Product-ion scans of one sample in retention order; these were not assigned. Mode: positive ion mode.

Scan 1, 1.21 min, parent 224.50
strong (>30%): 90.9750 158.9632
medium (5-30%): 205.1581 149.0219 106.9485 220.1811 219.1723 177.0578 80.9469 119.0851

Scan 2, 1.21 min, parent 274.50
strong (>30%): 149.0223 226.9487 90.9751 158.9627
medium (5-30%): 150.0258 191.0739 205.0829 204.9532 121.0277
weak (<5%): 216.9213

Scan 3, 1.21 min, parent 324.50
strong (>30%): 272.9486 191.0786 242.9253 90.9766 204.9572 301.1404 177.0616 226.9535 174.9392
medium (5-30%): 106.9509

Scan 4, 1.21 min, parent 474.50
strong (>30%): 226.9501 158.9628 362.9250
medium (5-30%): 430.9133 272.9438 445.1208 90.9750 341.0172 216.9212 429.0862

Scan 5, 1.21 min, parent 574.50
strong (>30%): 226.9520 430.9156 362.9283
medium (5-30%): 158.9639 566.8906 242.9250 446.8881 498.9002 420.8844 378.9015

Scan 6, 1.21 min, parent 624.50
strong (>30%): 226.9518 362.9279 430.9137
medium (5-30%): 498.9017 158.9640 242.9249 355.0711 272.9467 566.8889 216.9239

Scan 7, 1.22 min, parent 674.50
strong (>30%): 226.9508 430.9127 362.9264 242.9246
medium (5-30%): 420.8845 408.9199 556.8598 272.9426 378.8987 158.9625

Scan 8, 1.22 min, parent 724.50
strong (>30%): 226.9508 430.9152 362.9267 566.8912 702.8656 498.9034
medium (5-30%): 242.9252 446.8880 634.8740 378.9001

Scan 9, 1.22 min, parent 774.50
strong (>30%): 226.9543 430.9182 770.8524 362.9284 634.8802 498.9045 566.8953 702.8604 242.9282 624.8469

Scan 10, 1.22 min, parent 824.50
strong (>30%): 430.9185 226.9537 702.8691 362.9292 566.8924 770.8503 498.9041
medium (5-30%): 242.9268 692.8396 816.8450

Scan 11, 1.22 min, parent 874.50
strong (>30%): 226.9538 430.9146 242.9256 854.8081 362.9301 566.8901 770.8425 446.8927
medium (5-30%): 582.8646 702.8683

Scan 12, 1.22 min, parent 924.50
strong (>30%): 906.8315 226.9506 770.8533 430.9149 702.8678 362.9253 838.8320 242.9237 634.8727 922.7969

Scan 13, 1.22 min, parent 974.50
strong (>30%): 226.9519 430.9173 242.9250 838.8380 702.8670 362.9238 952.8047 770.8420 566.8896 964.7995

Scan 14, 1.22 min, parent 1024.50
strong (>30%): 226.9527 242.9255 906.8270 770.8560 702.8664 430.9178 838.8350 974.8273 1020.8150 362.9255

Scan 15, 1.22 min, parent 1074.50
strong (>30%): 226.9525 242.9250 1050.7985 430.9146 1058.7957 362.9261
medium (5-30%): 974.8253 1071.7837 702.8691 1042.8058

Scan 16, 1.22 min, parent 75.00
strong (>30%): 59.0498
medium (5-30%): 69.0444 61.0287 53.0032 55.0557 60.0488 53.0387 73.0666 51.0236
weak (<5%): 65.0388

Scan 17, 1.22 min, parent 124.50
strong (>30%): 84.0791 59.0486 70.0648 68.9811 90.9766 118.0859 65.0379 91.0537 79.0533 73.0647

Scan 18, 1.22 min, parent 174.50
strong (>30%): 90.9762 149.0228 68.9809
medium (5-30%): 127.0234 110.0081 93.0675 170.0971 81.0696 129.0318 129.0662

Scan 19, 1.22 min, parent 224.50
strong (>30%): 90.9771 158.9653
medium (5-30%): 205.1590 177.0593 149.0245 106.9513
weak (<5%): 129.0696 220.1830 80.9491 219.1752

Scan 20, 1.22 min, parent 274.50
strong (>30%): 149.0247 158.9648 226.9529 90.9772
medium (5-30%): 150.0271 191.0792 227.9552 205.0861 204.9592
weak (<5%): 216.9249

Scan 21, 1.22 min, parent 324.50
strong (>30%): 191.0786 272.9453 90.9767 301.1414 242.9271 204.9581 177.0624
medium (5-30%): 226.9519 174.9396 274.9466

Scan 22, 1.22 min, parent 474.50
strong (>30%): 226.9512 158.9632 362.9267
medium (5-30%): 430.9148 90.9749 272.9444 227.9531 341.0143 445.1190 294.9394

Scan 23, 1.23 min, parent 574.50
strong (>30%): 226.9533 430.9162 362.9296
medium (5-30%): 158.9653 566.8914 242.9280 498.9034 446.8904 294.9425 378.9045

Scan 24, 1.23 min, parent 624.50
strong (>30%): 226.9521 362.9270 430.9157 498.9054
medium (5-30%): 242.9259 158.9644 566.8940 446.8898 378.9019 294.9388

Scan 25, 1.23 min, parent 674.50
strong (>30%): 226.9512 430.9134 362.9269 242.9261
medium (5-30%): 420.8858 498.9016 566.8889 378.9009 408.9208 158.9630

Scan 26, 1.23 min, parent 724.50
strong (>30%): 430.9142 226.9518 362.9268 566.8885 702.8627
medium (5-30%): 498.9020 242.9259 634.8750 446.8905 158.9629

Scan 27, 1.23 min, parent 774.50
strong (>30%): 226.9527 430.9158 362.9276 634.8746 770.8541 498.9015 566.8897 702.8652
medium (5-30%): 242.9273 624.8445

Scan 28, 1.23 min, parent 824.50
strong (>30%): 430.9161 702.8671 226.9524 566.8923 362.9292 770.8562 498.9026 634.8809
medium (5-30%): 242.9274 816.8459

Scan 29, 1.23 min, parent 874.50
strong (>30%): 226.9527 430.9126 362.9275 242.9281 702.8625
medium (5-30%): 566.8917 854.8138 634.8765 498.8998 838.8369

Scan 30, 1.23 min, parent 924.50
strong (>30%): 906.8240 226.9514 430.9143 770.8536 702.8662 362.9254 498.9040 566.8904 634.8827 838.8413

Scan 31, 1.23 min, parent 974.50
strong (>30%): 226.9520 430.9135 838.8319 702.8580 770.8491 566.8837 362.9285 242.9247 634.8746 906.8206

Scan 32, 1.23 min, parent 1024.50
strong (>30%): 226.9534 1008.8113 906.8270 430.9177 242.9285 974.8134 702.8618 770.8655 362.9302 838.8407

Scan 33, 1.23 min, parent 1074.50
strong (>30%): 226.9519 242.9266 1058.7816 1065.7958 430.9123 1050.8102 362.9272
medium (5-30%): 1071.7750 1060.7646 1042.8131

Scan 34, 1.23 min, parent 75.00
strong (>30%): 59.0489
medium (5-30%): 61.0279 53.0013 69.0446 53.0381 51.0243 71.0641 70.0641 56.0484 60.0538

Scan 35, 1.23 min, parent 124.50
strong (>30%): 84.0804 90.9771 59.0492 70.0642 121.0283 65.0372 118.0844 58.0647 91.0543 73.0645

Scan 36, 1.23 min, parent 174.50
strong (>30%): 90.9753
medium (5-30%): 68.9820 110.0065 149.0243 171.1008 91.0543 127.0242 169.0920 158.9621 86.9919

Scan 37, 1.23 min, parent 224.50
strong (>30%): 90.9772 158.9654
medium (5-30%): 205.1598 149.0246 106.9520 177.0616 80.9485 220.1847
weak (<5%): 129.0707 206.1635

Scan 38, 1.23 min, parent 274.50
strong (>30%): 90.9772 158.9641 149.0230 226.9515
medium (5-30%): 191.0762 150.0263 80.9481 216.9270
weak (<5%): 205.0844 121.0283

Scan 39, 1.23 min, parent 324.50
strong (>30%): 191.0764 272.9474 242.9249 301.1418 177.0621 90.9753 204.9562 226.9506
medium (5-30%): 174.9373 106.9491

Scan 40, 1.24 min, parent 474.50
strong (>30%): 226.9526 158.9644 362.9296
medium (5-30%): 430.9179 216.9241 90.9754 227.9568 352.9000 294.9432 445.1221

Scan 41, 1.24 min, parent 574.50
strong (>30%): 226.9523 430.9154 362.9279
medium (5-30%): 158.9643 566.8913 242.9268 216.9235 420.8865 294.9404 498.9053

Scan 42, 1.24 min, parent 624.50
strong (>30%): 226.9516 362.9261 430.9135 498.9017
medium (5-30%): 158.9643 242.9259 566.8900 420.8847 352.8976 216.9232

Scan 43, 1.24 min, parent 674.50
strong (>30%): 226.9523 430.9172 362.9280 420.8883
medium (5-30%): 242.9269 352.8993 556.8630 216.9232 624.8492 566.8897

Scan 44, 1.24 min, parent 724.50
strong (>30%): 430.9154 226.9528 362.9282 566.8903 702.8658 498.9027
medium (5-30%): 634.8777 242.9271 446.8901 294.9410

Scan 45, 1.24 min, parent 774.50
strong (>30%): 226.9533 430.9177 362.9291 634.8790 770.8547 498.9061 566.8915 702.8676 760.8304 624.8527

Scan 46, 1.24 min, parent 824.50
strong (>30%): 430.9173 226.9530 702.8673 362.9268 566.8922 498.9037 770.8550 634.8775
medium (5-30%): 692.8398 420.8854

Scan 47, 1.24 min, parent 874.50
strong (>30%): 226.9519 430.9156 362.9262 760.8245
medium (5-30%): 242.9258 692.8350 566.8877 770.8504 624.8485 498.9011

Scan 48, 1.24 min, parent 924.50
strong (>30%): 226.9524 906.8300 430.9156 770.8531 362.9280 702.8663 634.8804 242.9281 566.8927 498.9031

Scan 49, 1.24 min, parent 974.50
strong (>30%): 226.9520 430.9172 964.7838 702.8647 362.9277 242.9273 838.8391 770.8518
medium (5-30%): 566.8881 498.9078

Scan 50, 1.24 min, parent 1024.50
strong (>30%): 226.9530 430.9161 242.9280 1008.8049 1003.7944 906.8284 362.9294 770.8533
medium (5-30%): 896.7951 838.8353

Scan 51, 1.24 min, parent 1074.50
strong (>30%): 226.9517 1066.7618 242.9259 1071.7761
medium (5-30%): 430.9141 362.9247 1067.7706 1058.7621 1032.7782 1050.7734

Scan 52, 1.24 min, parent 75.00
strong (>30%): 59.0483
medium (5-30%): 69.0449 61.0290 53.0016 58.0282 55.0533 65.0358 60.0472
weak (<5%): 67.0475 51.0233

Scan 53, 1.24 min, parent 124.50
strong (>30%): 84.0803 90.9759 59.0488 70.0643 80.9477 65.0367
medium (5-30%): 121.0276 91.0526 73.0631 110.0067

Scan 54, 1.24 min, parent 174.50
strong (>30%): 90.9753
medium (5-30%): 158.9619 157.0837 68.9823 149.0257 127.0240 171.0989 110.0083 169.0939 80.9461

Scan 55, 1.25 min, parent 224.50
strong (>30%): 90.9769 158.9632
medium (5-30%): 205.1577 80.9480 149.0229
weak (<5%): 177.0588 220.1805 106.9514 82.9459 129.0700

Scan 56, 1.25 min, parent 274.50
strong (>30%): 158.9647 90.9773 226.9517 149.0245
medium (5-30%): 216.9243 80.9486 191.0780 218.9207 150.0258 82.9457

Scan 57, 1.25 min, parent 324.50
strong (>30%): 191.0761 272.9443 177.0604 242.9248 301.1398 90.9764 216.9217
medium (5-30%): 226.9498 174.9368 158.9638

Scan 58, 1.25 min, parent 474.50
strong (>30%): 226.9526 158.9654 362.9288
medium (5-30%): 216.9247 430.9173 352.9011 227.9563 90.9773 420.8891 218.9220

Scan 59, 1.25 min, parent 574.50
strong (>30%): 226.9526 430.9161 362.9284
medium (5-30%): 158.9655 420.8879 216.9248 352.9015 566.8922 242.9286 498.9059

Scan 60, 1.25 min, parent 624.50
strong (>30%): 226.9523 362.9283 430.9166
medium (5-30%): 216.9235 498.9043 420.8878 352.9007 158.9648 488.8766 242.9279

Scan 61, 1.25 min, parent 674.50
strong (>30%): 226.9527 420.8882 430.9160 362.9287 556.8640 352.8996 216.9241
medium (5-30%): 242.9280 158.9652 488.8770

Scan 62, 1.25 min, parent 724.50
strong (>30%): 226.9521 430.9163 362.9290 566.8920 702.8687
medium (5-30%): 242.9281 498.9055 420.8875 634.8809 158.9650

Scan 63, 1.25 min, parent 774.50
strong (>30%): 226.9529 430.9166 362.9298 420.8881 760.8272 624.8507 634.8804 770.8536 498.9051 352.8998

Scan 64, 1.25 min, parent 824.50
strong (>30%): 226.9524 430.9169 362.9284 702.8680 420.8874 692.8412 566.8913
medium (5-30%): 556.8614 242.9281 498.9051

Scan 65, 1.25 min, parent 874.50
strong (>30%): 226.9527 430.9176
medium (5-30%): 362.9287 760.8278 242.9261 420.8887 624.8514 692.8397 750.7953 556.8649

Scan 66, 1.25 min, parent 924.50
strong (>30%): 226.9528 430.9165 906.8270 242.9279
medium (5-30%): 362.9300 770.8591 702.8668 566.8904 498.9033 158.9649

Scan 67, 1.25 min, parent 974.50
strong (>30%): 226.9524 964.7858 954.7596 242.9269 430.9156
medium (5-30%): 362.9289 828.8077 965.7835 692.8347 420.8881

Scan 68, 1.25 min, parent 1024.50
strong (>30%): 226.9524 242.9259 1022.7422
medium (5-30%): 430.9149 362.9275 1012.7142 1003.7943 1014.7297 158.9644 1006.7582

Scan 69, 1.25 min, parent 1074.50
strong (>30%): 226.9525 242.9273
medium (5-30%): 1066.7657 1062.7563 1061.7433 430.9128 362.9303 1067.7642 1057.7256 1052.7334

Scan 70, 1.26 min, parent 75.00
strong (>30%): 59.0481
medium (5-30%): 53.0010 61.0272 60.0483 65.0389 69.0433 55.0533 62.0226
weak (<5%): 70.0615 58.8706

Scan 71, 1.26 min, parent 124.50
strong (>30%): 84.0817 90.9783 80.9487 70.0667 59.0510 64.0163
medium (5-30%): 118.0870 68.9827 110.0105 91.0546

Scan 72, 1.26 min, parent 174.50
strong (>30%): 90.9771
medium (5-30%): 80.9483 171.0998 157.0836 156.0766 68.9818 110.0743 149.0229 169.0955 158.9635

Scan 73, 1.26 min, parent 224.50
strong (>30%): 90.9752 158.9646 80.9467
medium (5-30%): 205.1601 82.9440 106.9494
weak (<5%): 149.0245 177.0601 96.9203 191.0780

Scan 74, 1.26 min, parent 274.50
strong (>30%): 90.9753 158.9628 226.9494 149.0227 216.9221 80.9467
medium (5-30%): 218.9182 82.9437 191.0751 150.0186

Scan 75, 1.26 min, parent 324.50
strong (>30%): 191.0775 216.9219 90.9758 80.9473 301.1399 177.0599 242.9272 218.9216
medium (5-30%): 226.9507 158.9655

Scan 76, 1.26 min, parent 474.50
strong (>30%): 226.9521 158.9643 216.9232 362.9282
medium (5-30%): 352.8997 218.9201 420.8869 430.9168 90.9776 354.8963

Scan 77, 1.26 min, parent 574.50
strong (>30%): 226.9514 216.9236
medium (5-30%): 430.9152 362.9273 158.9639 420.8871 352.8987 242.9260 218.9199 422.8856

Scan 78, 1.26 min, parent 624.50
strong (>30%): 226.9525 216.9245 362.9291 352.9008 430.9170 420.8881
medium (5-30%): 158.9653 488.8753 498.9030 242.9271

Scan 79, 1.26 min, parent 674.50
strong (>30%): 226.9529 420.8874 352.9006 216.9240 556.8636
medium (5-30%): 362.9297 430.9171 410.8594 422.8849 158.9652

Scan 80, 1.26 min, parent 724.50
strong (>30%): 226.9520 430.9149 362.9279
medium (5-30%): 216.9221 566.8915 420.8857 410.8575 352.8983 242.9255 702.8682

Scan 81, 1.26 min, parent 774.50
strong (>30%): 226.9517 420.8851 362.9263 430.9152 760.8209 624.8478 352.8989
medium (5-30%): 216.9229 488.8719 692.8315

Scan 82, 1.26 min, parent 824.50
strong (>30%): 226.9516 430.9148 420.8844 692.8353 362.9265
medium (5-30%): 682.8064 818.7860 242.9252 352.8967 702.8621

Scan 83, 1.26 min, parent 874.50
strong (>30%): 226.9536
medium (5-30%): 242.9278 362.9303 430.9170 420.8883 760.8276 750.8016 158.9651 752.7977 624.8517

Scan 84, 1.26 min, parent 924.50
strong (>30%): 226.9519 242.9266
medium (5-30%): 430.9149 158.9654 362.9294 216.9234 912.7543 921.7609 770.8441 904.7458

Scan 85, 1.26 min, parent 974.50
strong (>30%): 226.9527 242.9275
medium (5-30%): 954.7567 964.7800 956.7531 430.9179 960.7661 158.9649 362.9305 955.7488

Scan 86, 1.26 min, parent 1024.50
strong (>30%): 226.9538 242.9283
medium (5-30%): 1022.7412 1014.7155 1004.6925 362.9302 1012.7233 158.9654 1013.7207 1018.7126

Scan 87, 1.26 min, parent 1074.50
strong (>30%): 226.9512 242.9246
medium (5-30%): 1072.6754 1060.6915 1062.6843 1051.7190 1056.7194 1052.7112 158.9633 1070.6877

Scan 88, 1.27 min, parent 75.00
strong (>30%): 59.0494
medium (5-30%): 53.0028 61.0291 65.0390 69.0450 60.0516 50.0150 72.0801
weak (<5%): 70.0678 55.0565

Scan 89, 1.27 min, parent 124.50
strong (>30%): 80.9480 84.0813 90.9768 59.0494 64.0161 70.0664
medium (5-30%): 82.9449 56.0493 73.0651 65.0386

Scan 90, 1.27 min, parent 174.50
strong (>30%): 90.9770
medium (5-30%): 110.0723 80.9485 82.9454 156.0791 149.0246 157.0850 83.0596 93.0447 158.9657

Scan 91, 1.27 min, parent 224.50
strong (>30%): 90.9768 158.9637 80.9481
medium (5-30%): 82.9449 205.1587 177.0606 202.0679 96.9218 149.0223
weak (<5%): 106.9502

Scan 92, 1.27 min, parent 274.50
strong (>30%): 90.9748 158.9629 226.9508 80.9468 149.0214 216.9219
medium (5-30%): 218.9193 82.9431 191.0753 150.0155

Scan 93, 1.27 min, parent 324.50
strong (>30%): 216.9230 191.0775 80.9480 301.1407 218.9202 90.9767
medium (5-30%): 242.9241 200.0390 82.9449 226.9483

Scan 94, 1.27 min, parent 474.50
strong (>30%): 226.9510 216.9219 158.9635
medium (5-30%): 218.9188 362.9263 352.8974 420.8835 90.9766 430.9154 354.8937

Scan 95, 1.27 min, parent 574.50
strong (>30%): 226.9524 216.9238
medium (5-30%): 420.8864 158.9650 430.9158 352.9002 362.9294 218.9218 242.9275 232.8991

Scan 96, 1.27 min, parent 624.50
strong (>30%): 226.9523 216.9237 352.9001
medium (5-30%): 420.8877 362.9294 227.9576 158.9653 218.9211 430.9161 410.8587

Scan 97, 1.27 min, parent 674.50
strong (>30%): 226.9524 216.9238 420.8874 352.9005
medium (5-30%): 410.8585 556.8606 362.9285 218.9212 546.8336 412.8551

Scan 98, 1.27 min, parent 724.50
strong (>30%): 226.9505 216.9213 410.8554
medium (5-30%): 430.9147 362.9265 352.8971 420.8848 242.9244 158.9634 400.8278

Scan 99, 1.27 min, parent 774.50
strong (>30%): 226.9519 420.8856 216.9234 352.8987
medium (5-30%): 362.9277 430.9152 410.8579 760.8250 624.8492 488.8749

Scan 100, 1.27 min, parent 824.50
strong (>30%): 226.9506 420.8835 216.9214
medium (5-30%): 430.9121 352.8969 682.8071 410.8566 818.7830 362.9256 810.7497

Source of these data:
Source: Homo sapiens
MS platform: TripleTOF 5600+
Sample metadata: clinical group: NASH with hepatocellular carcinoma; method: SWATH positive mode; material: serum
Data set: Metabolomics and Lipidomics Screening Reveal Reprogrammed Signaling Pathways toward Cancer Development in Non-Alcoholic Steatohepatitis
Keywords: NASH, HCC, Cancer, Metabolomics
